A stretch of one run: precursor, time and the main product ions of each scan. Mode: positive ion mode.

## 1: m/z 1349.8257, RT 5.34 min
321.2476  147
389.3132  508
390.3164  153
407.3241  443
417.3086  239
435.3208  1000
436.3240  320
453.3318  266
495.3439  303
611.3940  365
612.3972  155
639.3905  208
657.4005  955
658.4038  406

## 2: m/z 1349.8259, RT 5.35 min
389.3130  459
390.3170  145
407.3246  420
417.3091  204
435.3204  954
436.3242  291
449.3366  146
453.3317  257
495.3434  278
611.3940  364
612.3970  148
639.3897  203
657.4006  1000
658.4036  412

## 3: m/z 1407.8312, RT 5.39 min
435.3211  39
436.3239  25
657.4011  79
658.4047  65
659.4072  26
715.4060  1000
716.4092  395
717.4127  105
1407.8286  24

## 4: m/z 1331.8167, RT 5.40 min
321.2482  158
389.3137  504
390.3173  151
407.3251  439
417.3104  215
435.3211  1000
436.3247  310
449.3370  149
453.3325  257
495.3446  255
611.3949  296
639.3907  166
657.4017  670
658.4053  283

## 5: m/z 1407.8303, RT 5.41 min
435.3210  41
436.3254  24
611.3953  21
657.4009  79
658.4050  68
659.4084  23
715.4065  1000
716.4098  389
717.4131  106
1407.8304  30

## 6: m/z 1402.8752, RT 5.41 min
389.3135  68
407.3249  58
435.3210  135
436.3242  40
453.3323  44
495.3439  54
611.3948  80
639.3897  39
657.4014  336
658.4049  137
659.4077  32
715.4062  1000
716.4096  316
717.4134  45

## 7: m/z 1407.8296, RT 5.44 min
435.3212  29
657.4016  35
658.4048  46
715.4061  1000
716.4093  392
717.4122  105
718.4174  22

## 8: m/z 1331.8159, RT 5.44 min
321.2464  144
389.3127  524
390.3158  132
407.3254  498
417.3097  166
435.3204  1000
436.3230  392
453.3310  307
495.3441  295
611.3958  294
639.3887  184
657.4011  619
658.4056  265
1005.6957  157

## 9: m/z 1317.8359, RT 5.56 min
145.0271  30
295.2305  258
296.2342  60
313.2419  120
355.2545  35
419.3253  65
437.3365  1000
438.3401  321
439.3437  50
455.3474  240
456.3509  75
497.3594  319
498.3629  109
659.4166  29

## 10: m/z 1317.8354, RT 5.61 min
295.2306  355
296.2338  67
313.2422  172
331.1170  40
419.3271  98
437.3367  1000
438.3401  344
439.3465  62
455.3475  266
456.3493  98
497.3578  342
498.3623  106
830.6978  38
843.4891  46

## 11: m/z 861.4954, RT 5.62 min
130.0410  241
188.0518  329
205.0797  149
267.0996  256
295.0960  384
313.1077  999
314.1105  189
331.1190  1000
332.1220  203
349.1304  330
389.3137  153
435.3207  418
436.3244  133
843.4839  183

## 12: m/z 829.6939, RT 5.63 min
829.6944  1000

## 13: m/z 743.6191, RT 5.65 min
743.6189  1000

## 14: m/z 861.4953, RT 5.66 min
130.0412  102
188.0516  150
267.0987  89
295.0966  149
313.1070  404
314.1104  80
331.1183  439
332.1042  127
349.1294  131
389.3145  75
435.3209  193
844.4664  1000
845.4698  539
846.4731  135

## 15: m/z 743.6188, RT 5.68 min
163.1274  5
599.5030  6
614.5729  8
741.6042  6
743.6187  1000

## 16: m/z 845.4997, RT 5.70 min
130.0410  277
188.0519  373
205.0795  151
267.0995  286
295.0960  406
295.2299  315
313.1072  993
314.1103  204
331.1187  1000
332.1222  200
349.1301  307
437.3354  407
438.3396  140
845.4991  164

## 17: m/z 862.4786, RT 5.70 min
130.0404  100
188.0516  150
221.1740  80
267.1013  105
295.0946  168
313.1083  401
331.1194  481
332.1023  162
349.1303  117
435.3204  123
844.4672  1000
845.4685  500
846.4741  166
862.4780  616

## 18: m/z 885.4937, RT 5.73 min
188.0528  13
295.0960  13
295.2307  14
313.1081  33
314.1106  20
331.1201  36
332.1231  18
371.1138  57
437.3360  14
438.3386  12
867.4823  182
868.4852  93
869.4909  29
885.4936  1000

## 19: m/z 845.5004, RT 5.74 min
130.0411  353
188.0518  466
205.0795  160
267.0995  356
285.1112  136
289.1064  148
295.0961  444
295.2302  345
313.1075  1000
314.1106  192
331.1188  925
332.1221  186
349.1301  283
437.3362  406

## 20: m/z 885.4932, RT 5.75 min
188.0525  10
295.0955  10
313.1072  36
314.1112  15
331.1189  31
332.1211  16
371.1145  63
372.1172  11
437.3382  10
846.5002  10
867.4819  173
868.4860  96
869.4866  29
885.4929  1000

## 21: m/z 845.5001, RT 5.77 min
130.0409  347
188.0515  478
205.0793  160
267.0991  344
295.0957  488
295.2304  312
313.1073  1000
314.1110  193
331.1185  846
332.1206  194
349.1295  291
437.3357  413
438.3387  144
828.4715  140

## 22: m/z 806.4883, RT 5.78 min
166.0654  172
189.1451  116
228.0860  1000
229.0891  169
250.0929  123
256.0825  497
274.0942  799
275.0977  148
292.1055  841
293.1086  145
295.2300  326
310.1166  268
437.3354  417
438.3382  141

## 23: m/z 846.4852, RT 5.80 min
130.0409  32
188.0515  45
267.1003  40
295.0958  58
295.2302  44
313.1077  120
331.1186  120
332.1018  68
349.1300  32
437.3354  55
828.4706  261
829.4759  127
830.4776  34
846.4814  1000

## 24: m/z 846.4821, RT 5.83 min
228.0858  18
274.0948  16
292.1058  21
295.2298  17
313.1069  25
331.1190  22
332.1005  77
333.1061  15
437.3365  18
438.3385  12
828.4704  287
829.4742  135
830.4766  40
846.4810  1000

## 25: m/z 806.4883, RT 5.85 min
120.0558  82
166.0657  159
228.0859  1000
229.0891  140
250.0929  102
256.0826  415
274.0942  610
275.0974  111
292.1057  545
293.1092  95
295.2300  290
310.1176  200
437.3358  312
438.3394  107

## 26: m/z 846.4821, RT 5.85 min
130.0414  24
188.0509  35
267.1013  28
295.0948  46
295.2276  36
313.1078  107
331.1188  97
332.1008  84
349.1298  37
437.3333  42
828.4704  300
829.4722  158
830.4772  39
846.4811  1000

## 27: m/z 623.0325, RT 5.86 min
289.9323  62
331.9449  67
351.9513  52
393.9629  161
413.9691  91
415.9671  92
455.9822  152
457.9778  56
475.9903  145
477.9842  298
540.0044  822
541.0061  89
558.0158  256
623.0326  1000

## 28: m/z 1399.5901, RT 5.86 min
155.0479  76
156.0515  9
241.0920  32
242.0972  10
281.0897  11
327.1336  20
328.1375  9
414.1776  9
431.1848  10
453.1719  9
499.2160  9
883.3654  9
1395.6284  9
1399.5898  1000

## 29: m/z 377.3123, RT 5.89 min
107.0594  88
142.0528  93
149.1117  116
157.0800  1000
158.0828  196
159.0952  637
171.0968  106
195.0967  74
197.1145  73
223.1317  88
251.1646  133
253.1807  73
375.2949  126
377.3127  588

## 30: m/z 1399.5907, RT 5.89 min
156.0523  54
203.1644  49
204.1638  43
221.1736  65
295.2287  58
313.2426  41
427.2267  58
437.3326  224
497.3570  143
659.4189  39
713.4238  1000
714.4325  318
715.4340  95
1399.5830  332

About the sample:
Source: Gymnopilus sapineus
Instrument: impact HD
Sample: extract: methanol; setting: wild collected, mushroom festival, rural; material: mushroom fruiting body tissue
Title: Mount Pisgah Mushrooms 2019 Samples
